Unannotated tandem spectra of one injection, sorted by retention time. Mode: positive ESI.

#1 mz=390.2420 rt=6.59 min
278.1569:7 277.1566:35 273.1584:6 245.1616:20 231.1506:18 189.1461:10 188.1419:100 174.1231:4 143.0846:6 132.0797:33 131.0723:4 130.0683:4 120.0818:17 105.0688:5

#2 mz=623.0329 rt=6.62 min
623.0272:95 558.0101:31 541.0070:12 540.0020:100 477.9851:39 475.9950:25 455.9889:23 415.9640:15 413.9773:15 393.9770:23 351.9553:9 331.9497:15 273.1316:12 183.1458:8

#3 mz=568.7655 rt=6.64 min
496.2753:11 397.2082:29 369.2111:13 330.1633:8 312.1541:27 285.1219:9 284.1242:58 266.1499:9 214.1193:20 201.1237:35 187.1279:10 186.1233:100 169.0954:18 155.0806:12

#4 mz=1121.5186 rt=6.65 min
1121.5342:100 1121.5066:97 1105.5201:5 1104.5129:8 838.5120:6 827.4225:5 641.2258:5 594.3276:11 583.3290:7 455.2642:5 365.2175:17 344.1685:6 245.1123:8 229.1749:7

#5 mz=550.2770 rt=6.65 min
365.2221:30 359.1621:32 338.2240:13 337.2247:51 252.1392:13 240.1720:8 231.1158:11 230.1157:100 213.0870:21 183.1464:22 177.1119:20 155.0814:29 133.0867:12 133.0596:8

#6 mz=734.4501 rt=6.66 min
491.3326:14 440.2622:11 296.2062:13 295.2047:56 267.2128:13 245.1313:22 244.1318:100 229.1623:16 182.1193:31 177.1107:13 169.1373:14 154.1236:30 147.0792:22 133.0870:15

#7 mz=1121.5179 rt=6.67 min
1121.5250:100 1119.5702:6 1104.5208:10 926.5248:6 827.4518:6 595.3239:8 583.3336:7 454.2451:6 365.2008:5 344.1875:7 261.1228:6 245.1096:8 230.1136:5 229.1584:6

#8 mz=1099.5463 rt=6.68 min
870.4438:12 596.3331:13 595.3325:25 594.3217:100 506.2323:12 366.2187:21 365.2187:98 359.1584:20 338.2247:13 337.2210:57 252.1335:14 245.1167:14 230.1143:34 183.1461:10

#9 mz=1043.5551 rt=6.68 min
866.4971:8 828.4218:11 827.4236:17 638.3433:9 584.3300:11 583.3263:22 537.2872:9 455.2590:11 440.2581:8 344.1836:19 292.1024:9 274.0885:39 245.1158:100 229.1493:12

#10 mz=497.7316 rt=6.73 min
359.1269:28 328.1303:14 262.0938:16 261.1208:21 261.0994:16 248.0800:41 244.0811:20 233.1295:41 231.0726:16 181.0575:16 136.0703:32 133.0833:17 120.0761:19 116.0674:100

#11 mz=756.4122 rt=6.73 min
490.1630:52 345.1799:21 344.1826:100 315.1327:22 264.0965:33 247.0786:49 230.1164:24 229.1520:21 229.1232:28 227.1019:36 219.0791:28 201.1239:34 176.0390:81 133.0837:22

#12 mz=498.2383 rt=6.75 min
489.1613:17 359.1292:50 279.1208:17 262.1062:18 261.1214:16 248.0762:19 245.1054:16 244.0910:25 233.1564:16 233.1221:30 185.0533:18 136.0775:39 120.0797:16 116.0704:100

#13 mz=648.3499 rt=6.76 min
309.1689:13 283.1751:12 244.1376:100 221.1351:12 199.0903:15 191.1296:26 189.1217:12 186.1133:14 177.1136:65 175.0947:18 153.1088:15 133.0872:68 117.0966:17 103.0772:17

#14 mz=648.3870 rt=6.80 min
525.2844:9 421.2385:11 311.1765:10 309.1843:24 309.1476:12 302.1617:9 301.1040:11 245.1313:20 244.1357:100 229.1586:13 227.1038:11 177.1095:18 147.0768:17 133.0857:24

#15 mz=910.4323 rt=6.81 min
910.4347:100 798.3382:6 797.4169:4 797.3453:9 650.3171:3 649.3259:5 409.2175:3 405.2087:6 372.2151:3 314.1935:3 230.1132:3 229.1548:8 201.1184:3 133.0840:5

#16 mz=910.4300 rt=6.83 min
910.4292:100 798.3531:5 797.3443:10 650.3348:2 649.3362:4 428.2021:1 405.2101:2 384.2344:1 331.1623:1 327.1649:1 244.1331:1 229.1518:4 213.1237:1 133.0853:1

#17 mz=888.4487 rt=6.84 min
506.2339:4 385.2340:5 384.2314:18 383.2288:100 360.1681:5 359.1609:34 344.1790:7 337.2248:5 286.1769:18 270.1498:3 252.1305:5 230.1543:3 229.1543:54 155.0862:5

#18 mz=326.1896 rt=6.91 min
324.1907:76 244.1313:38 227.1068:15 208.1148:6 207.1123:50 197.1301:13 180.1220:11 179.1180:100 178.0731:7 169.1358:7 165.0676:5 151.1208:11 147.0780:14 130.0509:15

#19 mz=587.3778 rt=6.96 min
558.0283:26 337.2303:38 289.1626:20 245.1380:24 235.1583:18 230.1188:45 221.1384:18 191.1371:22 180.1049:20 177.1164:95 173.1007:24 153.1047:23 133.0903:100 133.0591:22

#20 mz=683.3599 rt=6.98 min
356.1917:3 355.1959:9 231.1225:11 230.1177:100 229.1618:4 213.0916:14 202.0869:3 191.1282:5 177.1148:13 133.0884:11 133.0635:4

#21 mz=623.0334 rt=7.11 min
623.0298:100 559.0192:5 558.0161:29 541.0053:10 540.0046:93 477.9886:34 475.9940:20 457.9827:6 455.9881:16 415.9756:11 413.9766:10 393.9704:15 351.9567:7 331.9525:8

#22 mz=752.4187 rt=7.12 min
587.2448:23 474.1644:68 457.1400:23 456.1543:25 315.1283:22 298.1031:25 284.1620:27 244.0914:43 231.0790:100 201.1220:35 200.1033:26 177.1129:32 133.0876:31 129.1049:24

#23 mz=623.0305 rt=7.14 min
623.0302:100 558.0150:34 541.0073:13 540.0049:99 477.9887:37 475.9947:21 455.9868:20 415.9720:14 413.9755:13 393.9700:21 373.9619:5 351.9626:5 331.9512:10 289.9412:5

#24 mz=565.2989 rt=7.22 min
559.2839:15 468.2472:26 446.2052:25 339.2026:12 231.1169:14 230.1134:100 226.1184:56 222.0943:10 221.0928:38 213.0904:12 194.1014:10 193.0968:94 177.1117:26 133.0859:26

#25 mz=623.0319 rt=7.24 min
623.0306:88 558.0150:36 541.0074:11 540.0058:100 478.9886:6 477.9889:38 475.9928:21 457.9825:6 455.9866:20 415.9734:13 413.9763:14 393.9697:25 351.9579:9 331.9541:12

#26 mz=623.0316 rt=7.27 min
623.0314:70 558.0161:33 541.0079:10 540.0053:100 477.9890:45 475.9935:26 457.9814:8 455.9853:22 415.9732:13 413.9764:18 393.9706:23 351.9594:8 331.9543:11 289.9412:9

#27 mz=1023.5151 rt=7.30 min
1023.5190:100 1021.4361:2 959.9080:2 911.4243:3 910.4414:2 828.4247:3 827.4293:5 583.3197:4 383.2341:3 373.1760:3 344.1794:2 320.1730:2 245.1097:3 147.0931:3

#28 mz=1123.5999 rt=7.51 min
780.4361:36 653.3754:26 652.3815:79 583.3289:41 540.2886:22 539.2898:100 511.2948:36 472.2413:45 454.2363:18 392.2245:46 345.1807:17 344.1852:56 296.1723:18 295.1689:40

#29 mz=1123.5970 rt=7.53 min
780.4211:27 653.3680:37 652.3639:100 584.3217:20 583.3173:31 540.2900:36 539.2814:94 511.2870:24 472.2385:34 393.2158:24 392.2123:42 345.1786:20 344.1781:70 295.1620:47

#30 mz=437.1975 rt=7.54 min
304.1237:74 303.1289:55 303.0779:89 227.0863:100 215.1345:57 207.1152:65 189.1092:51 178.0749:53 177.9888:49 174.9751:99 153.0632:49 145.0154:53 120.0892:86 119.0873:61

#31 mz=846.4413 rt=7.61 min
806.3978:5 438.1945:5 437.1933:100 417.2185:3 416.2116:11 415.2115:43 282.1391:4 281.1367:11 229.1547:3 147.0645:6 135.0804:30 133.0806:4 120.0907:5 119.0865:42

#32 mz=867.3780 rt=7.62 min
455.1790:7 455.1568:6 454.1702:18 453.1677:100 438.1916:22 437.1938:52 344.1801:6 341.1569:5 244.1256:10 229.1577:9 227.1038:5 191.1301:5 169.1336:5 133.0889:5

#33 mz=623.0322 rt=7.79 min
623.0327:100 558.0151:37 541.0112:14 540.0054:100 478.9888:6 477.9895:44 475.9930:26 457.9810:10 455.9865:22 415.9736:16 413.9756:15 393.9709:21 351.9604:10 331.9527:15

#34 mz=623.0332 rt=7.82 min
623.0317:97 558.0168:31 541.0113:14 540.0055:100 477.9901:37 475.9951:23 457.9848:6 455.9876:21 415.9732:16 413.9780:15 393.9709:28 351.9604:9 331.9530:14 289.9424:8

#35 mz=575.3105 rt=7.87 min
537.3072:7 409.2432:9 351.2035:7 316.1837:6 312.1932:11 308.2001:10 298.1379:9 270.1456:17 229.1548:8 226.1550:15 216.1452:11 215.1399:100 211.1450:8 157.0628:6

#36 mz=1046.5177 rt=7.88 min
1046.5085:100 583.3419:6 556.2339:4 540.2238:4 429.2320:4 376.2460:4 374.1911:4 344.1818:9 337.2219:5 255.0782:4 246.1307:4 245.1105:12 244.1267:4 229.1602:6

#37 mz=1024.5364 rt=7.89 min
780.4352:17 653.3715:42 652.3711:58 584.3226:18 583.3212:44 540.2814:30 539.2876:88 511.2886:41 455.2639:30 392.2182:62 373.1724:21 314.1942:28 295.1647:100 245.1137:62

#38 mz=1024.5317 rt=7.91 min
653.3646:30 652.3681:46 583.3159:52 540.2897:33 539.2886:100 511.2917:37 455.2699:25 393.2256:20 392.2156:66 373.1686:33 356.1425:23 296.1635:23 295.1641:79 245.1132:52

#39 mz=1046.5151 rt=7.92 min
1046.5214:100 917.4609:5 874.3655:4 861.4164:5 654.3127:4 583.3231:7 436.2240:4 379.1723:4 373.1690:4 346.1420:5 245.1236:6 244.1244:6 204.0791:4 164.9325:5

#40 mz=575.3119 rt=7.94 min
538.3052:7 537.2994:8 409.2498:10 391.2339:9 337.1060:11 308.1984:9 270.1462:14 254.1467:6 229.1586:7 226.1573:10 216.1437:9 215.1389:100 211.1469:10 183.1509:6

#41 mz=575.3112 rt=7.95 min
537.2972:8 409.2424:11 316.1953:9 308.1996:12 298.1434:10 270.1437:20 254.1498:8 226.1570:8 216.1412:16 215.1394:100 211.1441:8 195.1134:8 176.1300:8 157.0593:8

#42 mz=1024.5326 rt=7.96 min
653.3730:18 652.3735:38 584.3256:18 583.3261:37 540.2879:23 539.2878:100 511.2940:24 455.2656:17 393.2219:19 392.2177:53 373.1723:20 314.1864:18 295.1664:55 245.1146:48

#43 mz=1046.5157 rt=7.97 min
1046.5187:100 583.3242:4 529.1872:3 492.2488:3 473.2909:3 383.2159:2 344.1806:5 315.1953:2 312.1685:3 289.1299:3 288.1193:2 245.1133:10 244.1341:5 147.0805:4

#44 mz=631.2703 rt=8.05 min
328.1661:10 283.1397:15 274.0995:8 263.1198:9 259.1169:7 258.1100:16 241.0815:15 230.1034:23 229.0952:100 220.1540:13 184.0750:18 183.0894:25 130.0638:14 130.0508:13

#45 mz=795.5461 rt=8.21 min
795.5425:100 523.2856:6 481.1927:8 467.1117:7 459.1823:9 411.1880:6 308.2110:6 233.1336:7 223.1161:6 215.1469:6 213.0862:10 195.1132:6 182.0791:7 150.0572:6

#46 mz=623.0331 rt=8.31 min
623.0317:92 558.0168:32 541.0070:13 540.0054:100 477.9890:35 475.9927:22 455.9867:21 415.9704:11 413.9768:15 393.9707:20 353.9560:5 351.9588:10 331.9535:8 289.9426:7

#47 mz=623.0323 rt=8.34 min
623.0322:91 558.0167:35 541.0088:13 540.0063:100 477.9894:43 475.9938:24 455.9877:26 415.9724:15 413.9789:16 395.9660:7 393.9724:21 351.9603:10 331.9551:12 289.9445:7

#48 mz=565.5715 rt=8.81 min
563.3911:13 344.1817:10 327.3385:12 311.3093:16 310.3106:100 309.3218:8 299.3039:22 283.2792:11 282.2781:97 281.2959:21 263.1393:7 221.1427:8 199.1088:12 178.0891:7

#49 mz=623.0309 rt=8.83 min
623.0351:90 558.0181:30 541.0143:11 540.0070:100 477.9892:41 475.9947:19 457.9858:7 455.9879:20 415.9736:14 413.9778:16 393.9716:23 351.9618:8 331.9534:14 289.9441:9

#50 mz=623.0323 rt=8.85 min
623.0311:100 558.0178:28 541.0099:12 540.0048:92 477.9899:35 475.9948:21 457.9828:5 455.9868:18 415.9725:12 413.9771:14 393.9711:20 351.9587:7 331.9545:9 289.9421:6

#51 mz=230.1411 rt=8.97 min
230.1419:38 189.0749:5 188.0980:7 184.0933:27 183.0911:100 181.0970:9 176.0485:7 172.0874:8 155.1687:6 155.0624:6 148.0884:49 124.0892:16 122.0764:6

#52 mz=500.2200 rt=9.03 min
485.3007:5 461.2805:10 370.1279:20 369.1231:100 324.1353:6 238.1110:4 225.1115:4 224.0596:4 181.0948:8 166.0746:5 136.0802:5 132.1009:13 123.0462:5 108.0894:4

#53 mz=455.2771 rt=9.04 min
455.2721:100 435.1971:7 369.1253:12 251.1377:6 250.1203:7 236.0083:6 215.1420:6 215.0896:8 196.9799:7 185.0614:6 181.0641:6

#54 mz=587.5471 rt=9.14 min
587.5441:100 586.0390:11 564.2789:5 558.0162:29 455.9901:6 385.1809:6 321.2384:9 281.1355:5 210.1088:6 192.9884:5 171.1012:6 160.0747:5 130.0629:8 116.0705:7

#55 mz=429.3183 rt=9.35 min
429.3185:100 346.1871:3 319.2994:3 311.2971:4 242.1576:2 224.2010:3 193.1343:4 182.1247:2 172.0155:4 171.0166:13 155.0234:3 111.1199:3 109.1002:3 105.0720:3

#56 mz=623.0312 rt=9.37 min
623.0316:92 558.0157:32 541.0071:12 540.0051:100 477.9896:36 475.9941:21 457.9839:8 455.9872:20 415.9702:12 413.9748:13 393.9706:21 351.9597:9 331.9543:11 289.9424:7

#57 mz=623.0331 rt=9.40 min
623.0353:100 558.0195:34 541.0137:11 540.0099:90 477.9922:37 475.9978:23 457.9876:6 455.9908:17 415.9737:12 413.9795:14 393.9729:22 351.9638:8 331.9555:14 289.9443:7

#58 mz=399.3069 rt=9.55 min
399.3042:100 397.1422:7 343.2104:5 336.2326:26 291.1692:7 290.0884:6 215.0349:7 212.9153:5 166.0642:5 143.0793:7 132.1150:6 128.0727:5 121.1105:6 119.0877:7

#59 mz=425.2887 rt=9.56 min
425.2874:100 423.2098:4 362.1711:4 324.3320:22 305.1606:4 247.0092:7 233.0031:7 197.1138:4 197.0240:4 191.1082:4 181.1358:4 149.0209:5 132.1021:6 109.1059:7

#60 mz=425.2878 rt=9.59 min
425.2849:100 386.0347:2 325.3273:4 324.3291:7 287.1170:2 231.0166:2 228.9972:2 198.9933:2 187.1172:2 184.9859:2 156.1060:2 155.0680:2 132.1049:2 111.1198:2

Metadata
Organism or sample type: Cutibacterium acnes
Mass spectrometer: maXis
Sample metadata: extract: methanol-water (4:1); medium: BHI with XAD16; strain: KPA171202; treatment: monoculture; method: C18 reversed phase, maXis Q-TOF, ESI positive; setting: anaerobic; material: culture XAD16 extract
Data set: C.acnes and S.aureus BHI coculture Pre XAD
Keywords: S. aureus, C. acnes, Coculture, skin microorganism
